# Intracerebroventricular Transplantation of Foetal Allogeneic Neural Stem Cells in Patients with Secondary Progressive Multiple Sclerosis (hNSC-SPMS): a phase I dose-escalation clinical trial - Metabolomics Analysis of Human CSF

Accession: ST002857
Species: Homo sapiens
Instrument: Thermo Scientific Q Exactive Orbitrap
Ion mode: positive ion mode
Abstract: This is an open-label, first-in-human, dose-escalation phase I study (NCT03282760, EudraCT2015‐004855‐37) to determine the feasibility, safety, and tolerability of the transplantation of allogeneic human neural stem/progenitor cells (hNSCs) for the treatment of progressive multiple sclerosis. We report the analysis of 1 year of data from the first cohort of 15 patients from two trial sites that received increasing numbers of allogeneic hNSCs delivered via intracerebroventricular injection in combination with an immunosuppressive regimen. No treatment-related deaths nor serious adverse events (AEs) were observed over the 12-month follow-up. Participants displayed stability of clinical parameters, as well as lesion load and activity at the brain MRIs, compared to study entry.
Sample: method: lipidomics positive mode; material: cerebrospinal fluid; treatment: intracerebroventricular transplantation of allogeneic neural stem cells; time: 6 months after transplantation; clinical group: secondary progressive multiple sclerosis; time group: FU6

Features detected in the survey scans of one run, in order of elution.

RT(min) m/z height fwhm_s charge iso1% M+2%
1.58 252.1481 2.5e5 6 - - -
1.58 472.1023 2.4e5 6 - - -
1.58 308.0254 2.1e5 9 - - -
1.58 193.0500 1.8e5 10 - - -
1.58 254.0139 1.7e5 7 - - -
1.58 134.6397 1.7e5 9 - - -
1.58 253.9962 1.6e5 7 - - -
1.58 270.0677 1.6e5 11 - - -
1.58 208.0396 1.5e5 7 - - -
1.58 265.0194 1.4e5 10 - - -
1.58 473.0998 1.4e5 7 - - -
1.58 345.1018 1.3e5 9 - - -
1.58 176.9848 1.3e5 5 - - -
1.58 345.0669 1.2e5 9 - - -
1.58 704.2110 1.2e5 50 - - -
1.58 271.0655 1.2e5 10 - - -
1.58 178.4755 1.2e5 9 - - -
1.58 295.1752 1.1e5 11 - - -
1.58 194.0703 1.1e5 9 - - -
1.58 344.0875 1.0e5 10 - - -
1.58 342.0713 9.9e4 26 - - -
1.58 176.0192 9.6e4 6 - - -
1.58 172.1330 9.5e4 157 - - -
1.58 195.0678 9.0e4 7 - - -
1.58 327.1467 8.6e4 11 - - -
1.58 526.3160 8.1e4 45 - - -
1.58 143.0550 8.0e4 70 - - -
1.58 134.0211 7.9e4 5 - - -
1.58 327.0563 7.6e4 38 - - -
1.58 177.1018 7.6e4 7 - - -
1.58 272.0472 7.0e4 9 - - -
1.58 150.7315 6.7e4 6 - - -
1.58 343.0143 6.1e4 6 - - -
1.58 475.0952 5.7e4 10 - - -
1.58 203.0875 4.7e4 42 - - -
1.58 254.1275 4.3e4 19 - - -
1.60 268.0886 1.5e5 6 - - -
1.60 235.1176 1.5e5 10 - - -
1.60 401.0752 1.2e5 13 - - -
1.60 392.2869 7.1e4 27 - - -
1.60 268.0342 7.1e4 10 - - -
1.60 255.1251 6.3e4 11 - - -
1.60 291.0378 5.9e4 12 - - -
1.60 171.1490 5.3e4 83 - - -
1.62 449.0786 2.9e5 6 1 29 -
1.62 357.0495 2.3e5 20 - - -
1.62 361.0070 1.9e5 9 - - -
1.62 238.0780 1.7e5 5 - - -
1.62 382.0435 1.4e5 10 - - -
1.62 473.0811 1.4e5 9 - - -
1.62 482.1361 1.3e5 5 - - -
1.62 339.2887 1.2e5 15 - - -
1.62 411.2503 1.0e5 12 - - -
1.62 533.1383 9.8e4 6 - - -
1.62 326.9654 8.5e4 6 - - -
1.62 329.0354 6.6e4 7 - - -
1.62 419.0853 6.0e4 6 - - -
1.62 203.0763 5.0e4 49 - - -
1.62 230.2475 4.8e4 47 - - -
1.62 485.2722 4.5e4 11 - - -
1.64 373.2943 2.5e5 12 - - -
1.64 390.3205 1.9e5 13 - - -
1.64 431.3475 1.3e5 13 - - -
1.64 448.1848 1.0e5 5 - - -
1.64 471.0600 9.8e4 10 - - -
1.64 383.0451 7.4e4 9 - - -
1.66 589.3265 2.3e5 5 - - -
1.66 531.2737 1.8e5 5 - - -
1.66 265.2521 8.4e4 16 - - -
1.66 158.0487 5.0e4 9 - - -
1.66 332.3308 4.4e4 5 - - -
1.66 206.0272 3.9e4 9 - - -
1.66 399.1773 3.7e4 10 - - -
1.68 505.1770 6.7e4 11 - - -
1.70 387.3099 2.1e5 6 - - -
1.70 158.0123 6.2e4 11 - - -
1.70 614.1443 6.1e4 5 - - -
1.70 265.1677 5.9e4 14 - - -
1.72 563.0892 1.4e5 4 - - -
1.72 595.1361 1.4e5 6 1 54 -
1.72 583.1538 9.9e4 10 - - -
1.72 337.0747 9.8e4 11 - - -
1.72 329.0065 9.6e4 11 - - -
1.72 419.2615 5.1e4 9 - - -
1.72 556.4418 4.6e4 7 - - -
1.72 186.9951 4.3e4 11 - - -
1.72 269.2108 4.2e4 15 - - -
1.72 140.9856 3.6e4 7 - - -
1.74 635.1281 2.1e5 6 1 64 -
1.74 247.0037 2.0e5 10 - - -
1.74 542.1024 9.4e4 5 - - -
1.74 299.2576 6.5e4 9 - - -
1.74 448.0992 6.2e4 9 - - -
1.74 263.1336 5.4e4 17 - - -
1.74 437.2720 5.1e4 22 - - -
1.74 512.4152 4.8e4 6 - - -
1.74 158.9723 4.5e4 9 - - -
1.74 262.1496 3.5e4 5 - - -
1.74 201.0626 3.4e4 9 - - -
1.76 496.3393 2.2e5 5 - - -
1.76 561.1100 1.5e5 4 - - -
1.76 341.3050 8.1e4 7 - - -
1.76 326.0933 7.9e4 18 - - -
1.76 354.3358 6.4e4 5 - - -
1.76 297.2784 6.0e4 5 - - -
1.76 468.3890 5.4e4 10 - - -
1.76 344.9842 5.2e4 7 - - -
1.76 423.2137 4.2e4 10 - - -
1.76 612.1649 3.3e4 7 - - -
1.78 521.1174 2.0e5 15 - - -
1.78 200.9964 4.2e4 10 - - -
1.80 523.1158 7.3e4 12 - - -
1.80 218.1064 3.9e4 10 - - -
1.82 581.1141 2.8e5 5 - - -
1.82 536.1651 2.5e5 6 - - -
1.82 266.9897 1.8e5 9 - - -
1.82 371.9010 1.4e5 7 - - -
1.82 339.0385 1.4e5 10 - - -
1.82 670.2419 9.5e4 6 - - -
1.82 148.0648 9.1e4 6 - - -
1.82 325.0223 8.3e4 10 - - -
1.82 632.1904 8.1e4 10 - - -
1.82 286.9887 7.4e4 26 - - -
1.82 210.1202 5.4e4 16 - - -
1.82 274.2735 5.3e4 12 - - -
1.82 197.1282 4.3e4 10 - - -
1.82 126.0913 3.7e4 10 - - -
1.84 522.3554 1.6e5 9 - - -
1.84 342.0541 1.1e5 11 - - -
1.84 210.0108 6.8e4 10 - - -
1.84 705.2114 5.6e4 14 - - -
1.84 198.2043 4.2e4 17 - - -
1.87 422.1333 2.5e5 7 - - -
1.87 633.1519 1.7e5 7 - - -
1.87 370.3557 8.7e4 10 - - -
1.89 325.2348 2.8e5 9 1 16 -
1.89 285.2420 2.7e5 7 - - -
1.89 385.2429 2.1e5 6 - - -
1.89 303.2528 1.4e5 10 - - -
1.89 526.4316 1.0e5 11 - - -
1.89 344.0872 8.9e4 10 - - -
1.89 332.1190 8.6e4 31 - - -
1.91 285.0265 2.9e5 7 - - -
1.91 285.0440 2.8e5 5 - - -
1.91 192.9796 2.7e5 7 - - -
1.91 303.0549 2.7e5 7 - - -
1.91 308.0256 2.6e5 7 - - -
1.91 230.9980 2.6e5 7 - - -
1.91 371.2998 2.2e5 18 - - -
1.91 270.0682 2.2e5 6 - - -
1.91 171.0138 2.2e5 7 - - -
1.91 152.0235 2.1e5 7 - - -
1.91 230.9804 2.1e5 12 - - -
1.91 289.0759 2.1e5 9 - - -
1.91 177.1254 2.0e5 7 - - -
1.91 153.0032 1.9e5 7 - - -
1.91 252.0347 1.9e5 16 - - -
1.91 208.0398 1.8e5 7 - - -
1.91 170.0340 1.7e5 7 - - -
1.91 463.4062 1.7e5 7 - - -
1.91 153.0208 1.7e5 7 - - -
1.91 345.0671 1.5e5 12 - - -
1.91 147.0624 1.5e5 15 - - -
1.91 228.0389 1.5e5 9 - - -
1.91 506.0873 1.5e5 18 - - -
1.91 134.6395 1.5e5 7 - - -
1.91 267.9980 1.4e5 9 - - -
1.91 235.1177 1.4e5 7 - - -
1.91 268.0890 1.3e5 7 - - -
1.91 269.9774 1.3e5 10 - - -
1.91 178.4757 1.2e5 6 - - -
1.91 354.2844 1.1e5 147 - - -
1.91 193.0501 1.1e5 12 - - -
1.91 254.0140 1.1e5 7 - - -
1.91 253.9962 1.0e5 11 - - -
1.91 438.6158 1.0e5 12 - - -
1.91 375.0768 9.9e4 36 - - -
1.91 482.4040 8.9e4 10 - - -
1.91 329.0353 8.9e4 31 - - -
1.91 438.3784 8.2e4 16 - - -
1.91 291.0556 8.1e4 7 - - -
1.91 377.0912 8.1e4 7 - - -
1.91 234.0064 8.0e4 9 - - -
1.91 221.0843 7.9e4 11 - - -
1.91 401.1665 7.5e4 11 - - -
1.91 206.0446 6.9e4 7 - - -
1.91 247.0117 6.8e4 9 - - -
1.91 291.0381 6.3e4 9 - - -
1.91 273.0446 5.5e4 7 - - -
1.93 522.2042 2.2e5 5 - - -
1.93 238.0780 2.0e5 11 - - -
1.93 288.0789 1.8e5 12 - - -
1.93 181.0710 1.6e5 7 - - -
1.93 265.0185 1.6e5 16 - - -
1.93 253.0165 1.5e5 11 - - -
1.93 345.1017 1.1e5 10 - - -
1.93 163.0603 1.1e5 9 - - -
1.93 545.0798 9.1e4 13 - - -
1.93 538.1971 8.9e4 7 - - -
1.93 536.2197 8.6e4 5 - - -
1.93 248.9874 8.5e4 32 - - -
1.93 327.1469 7.3e4 27 - - -
1.93 176.9846 6.8e4 10 - - -
1.95 745.2178 2.5e5 6 1 55 51
1.95 265.0888 2.1e5 15 - - -
1.95 266.0176 6.9e4 12 - - -
1.97 561.0962 2.6e5 9 - - -
1.97 709.1475 2.3e5 5 1 71 -
1.97 725.1210 1.7e5 6 - - -
1.97 433.0838 1.5e5 9 - - -
1.97 343.0136 1.1e5 15 - - -
1.97 159.0326 1.1e5 70 - - -
1.97 352.3199 7.7e4 11 - - -
1.99 547.1181 2.7e5 9 - - -
1.99 401.0754 2.7e5 7 - - -
1.99 326.9648 2.7e5 5 - - -
1.99 525.1853 2.7e5 5 - - -
1.99 360.0270 2.5e5 6 - - -
1.99 523.0689 2.2e5 4 - - -
1.99 382.0435 1.8e5 12 - - -
1.99 491.1251 1.7e5 7 - - -
1.99 549.2219 9.9e4 7 - - -
1.99 488.1684 9.6e4 7 - - -
1.99 616.1207 8.9e4 6 - - -
1.99 357.2998 7.8e4 10 - - -
2.01 471.0597 1.6e5 7 - - -
2.01 531.2741 1.4e5 6 - - -
2.01 473.2650 1.1e5 18 - - -
2.01 139.9876 4.5e4 33 - - -
2.03 285.2977 6.7e4 12 - - -
2.03 279.1477 4.3e4 7 - - -
2.05 655.1318 1.9e5 5 - - -
2.05 310.3101 1.3e5 7 - - -
2.05 392.1094 1.0e5 6 - - -
2.07 563.0902 1.6e5 10 1 53 -
2.07 341.3053 1.2e5 14 - - -
2.07 381.2966 1.0e5 5 - - -
2.07 496.4205 8.3e4 7 - - -
2.07 274.2736 4.6e4 9 - - -
2.09 387.3097 2.5e5 6 - - -
2.09 542.1020 9.4e4 6 - - -
2.09 452.3940 7.7e4 6 - - -
2.09 524.3705 7.3e4 11 - - -
2.09 244.1025 5.2e4 12 - - -
2.13 778.2100 2.2e5 6 - - -
2.13 724.4084 2.2e5 7 - - -
2.13 819.2363 2.1e5 6 - - -
2.13 674.4619 1.9e5 6 - - -
2.13 659.2872 1.6e5 7 - - -
2.15 370.8981 2.3e5 7 - - -
2.15 449.3360 2.3e5 14 1 39 -
2.15 573.1467 2.0e5 7 - - -
2.15 336.3258 8.6e4 10 - - -
2.15 208.0269 6.6e4 7 - - -
2.15 598.1139 6.2e4 22 - - -
2.15 225.1594 5.0e4 9 - - -
2.17 536.1654 2.8e5 9 - - -
2.17 553.8178 2.3e5 7 - - -
2.17 551.1661 2.1e5 5 - - -
2.17 610.2382 1.7e5 7 - - -
2.17 612.2166 1.4e5 7 - - -
2.17 563.1650 1.3e5 10 - - -
2.17 370.3555 1.0e5 9 - - -
2.17 552.8150 9.1e4 9 - - -
2.17 343.0491 8.9e4 7 - - -
2.17 301.0657 8.7e4 7 - - -
2.17 619.1403 8.3e4 6 - - -
2.17 148.0650 7.8e4 20 - - -
2.17 221.0843 7.6e4 11 - - -
2.17 139.1227 5.4e4 15 - - -
2.17 228.0387 5.2e4 7 - - -
2.17 250.9671 5.0e4 9 - - -
2.19 475.0021 2.9e5 7 - - -
2.19 281.0424 2.2e5 13 - - -
2.19 507.0649 1.2e5 9 - - -
2.19 325.0219 9.4e4 11 - - -
2.19 171.1124 4.3e4 14 - - -
2.21 371.3027 2.7e5 9 - - -
2.21 655.1935 2.6e5 4 - - -
2.21 613.1445 2.3e5 5 - - -
2.21 429.2520 1.1e5 10 - - -
2.21 638.1262 9.6e4 6 - - -
2.21 564.0741 9.3e4 5 - - -
2.23 685.1861 2.5e5 5 - - -
2.23 572.1486 1.6e5 5 - - -
2.23 204.1132 9.2e4 76 - - -
2.23 130.1588 4.2e4 14 - - -
2.25 696.0970 1.2e5 11 - - -
2.25 644.1877 8.8e4 6 - - -
2.25 489.0551 7.7e4 7 - - -
2.25 449.0796 5.2e4 10 - - -
2.25 200.9962 4.2e4 6 - - -
2.27 498.1662 2.4e5 9 - - -
2.27 238.0776 2.4e5 7 - - -
2.27 522.2038 2.3e5 6 - - -
2.27 181.0708 2.1e5 6 - - -
2.27 239.0758 1.6e5 6 - - -
2.27 545.0797 1.6e5 7 1 37 -
2.27 444.3795 1.2e5 12 - - -
2.27 163.0602 1.2e5 7 - - -
2.27 311.0973 1.1e5 10 - - -
2.27 526.0953 1.1e5 14 - - -
2.27 228.1593 5.7e4 42 - - -
2.27 522.1170 5.4e4 10 - - -
2.29 228.1956 1.8e5 11 - - -
2.29 521.1170 8.8e4 17 - - -
2.29 360.3234 7.8e4 6 - - -
2.31 379.2815 6.0e4 9 - - -
2.34 561.0975 2.9e5 6 - - -
2.34 360.0271 2.6e5 10 - - -
2.34 475.1850 2.4e5 5 - - -
2.34 567.1169 2.1e5 5 - - -
2.34 382.0435 2.1e5 9 1 38 -
2.34 357.0495 1.9e5 12 - - -
2.34 344.9763 1.8e5 7 - - -
2.34 419.0851 1.7e5 6 - - -
2.34 433.0470 1.7e5 7 - - -
2.34 695.0934 1.5e5 10 - - -
2.34 491.1250 1.4e5 10 1 38 -
2.34 627.1612 1.2e5 9 - - -
2.34 433.0833 1.2e5 11 - - -
2.34 433.0651 1.1e5 11 - - -
2.34 655.1021 1.1e5 7 - - -
2.34 342.9975 7.5e4 10 - - -
2.34 583.0825 7.3e4 9 - - -
2.34 586.1502 6.6e4 12 - - -
2.34 361.0067 6.5e4 7 - - -
2.36 462.1466 1.8e5 15 - - -
2.36 646.2076 1.4e5 5 - - -
2.36 361.0247 1.3e5 12 - - -
2.36 415.3409 1.3e5 6 - - -
2.36 271.2264 3.8e4 9 - - -
2.38 698.2741 1.5e5 9 - - -
2.38 324.9857 1.0e5 23 - - -
2.38 392.1089 6.6e4 11 - - -
2.38 185.1282 3.5e4 11 - - -
2.40 781.1860 2.8e5 4 - - -
2.40 782.1883 2.5e5 5 - - -
2.40 610.1812 6.8e4 6 - - -
2.42 366.3728 1.1e5 9 - - -
2.44 229.0186 4.2e4 5 - - -
2.46 381.2971 2.5e5 6 - - -
2.46 310.3101 1.9e5 9 - - -
2.46 341.3049 1.1e5 17 - - -
2.46 359.3148 7.1e4 5 - - -
2.46 406.1380 3.7e4 36 - - -
2.48 597.1142 1.0e5 30 - - -
2.48 583.2066 6.7e4 8 - - -
2.48 655.1675 5.9e4 8 - - -
2.48 619.0966 5.3e4 9 - - -
2.48 154.0863 3.1e4 62 - - -
2.48 344.9847 2.8e4 23 - - -
2.50 504.1072 2.4e5 11 - - -
2.50 596.2230 1.9e5 8 1 56 41
2.50 507.1563 1.5e5 6 1 33 -
2.50 589.1210 1.3e5 6 - - -
2.50 563.1640 5.7e4 10 - - -
2.50 336.3257 4.4e4 18 - - -
2.52 651.1010 1.8e5 5 - - -
2.52 447.3463 1.5e5 9 1 29 -
2.52 507.0661 1.4e5 6 - - -
2.52 579.1956 1.3e5 6 - - -
2.52 491.0344 1.3e5 6 - - -
2.52 581.1021 1.2e5 8 - - -
2.52 700.2505 9.4e4 8 - - -
2.52 653.0997 8.5e4 8 - - -
2.52 580.1962 8.3e4 6 - - -
2.52 840.1553 7.1e4 9 1 74 74
2.52 454.2925 5.7e4 10 - - -
2.52 482.4052 4.1e4 142 - - -
2.52 337.0749 3.2e4 26 - - -
2.52 273.1672 3.2e4 44 - - -
2.54 429.2397 1.8e5 11 1 22 -
2.54 436.3418 1.5e5 11 - - -
2.54 772.2900 1.1e5 5 - - -
2.54 261.1481 9.6e4 9 - - -
2.54 651.1433 9.1e4 6 - - -
2.54 251.1276 8.1e4 19 - - -
2.54 492.4043 7.7e4 11 - - -
2.54 695.1368 7.3e4 6 - - -
2.54 464.3728 5.3e4 9 - - -
2.54 639.1608 4.8e4 5 - - -
2.54 190.0497 4.1e4 5 - - -
2.54 399.3462 3.3e4 28 - - -
2.54 448.2690 2.9e4 6 - - -
2.56 695.0947 1.1e5 6 - - -
2.56 259.1901 8.5e4 8 - - -
2.56 912.1949 8.3e4 6 - - -
2.56 696.0961 8.0e4 5 - - -
2.56 495.2692 5.2e4 9 - - -
2.56 489.0553 4.6e4 9 - - -
2.56 154.0975 3.0e4 57 - - -
2.59 262.9816 5.2e4 55 - - -
2.59 171.1128 3.8e4 69 - - -
2.61 508.1896 6.6e4 14 - - -
2.63 329.0068 4.6e4 35 - - -
2.63 672.2182 4.3e4 16 - - -
2.63 211.0993 3.6e4 31 - - -
2.65 965.2955 2.5e5 5 - - -
2.65 669.1537 1.1e5 6 - - -
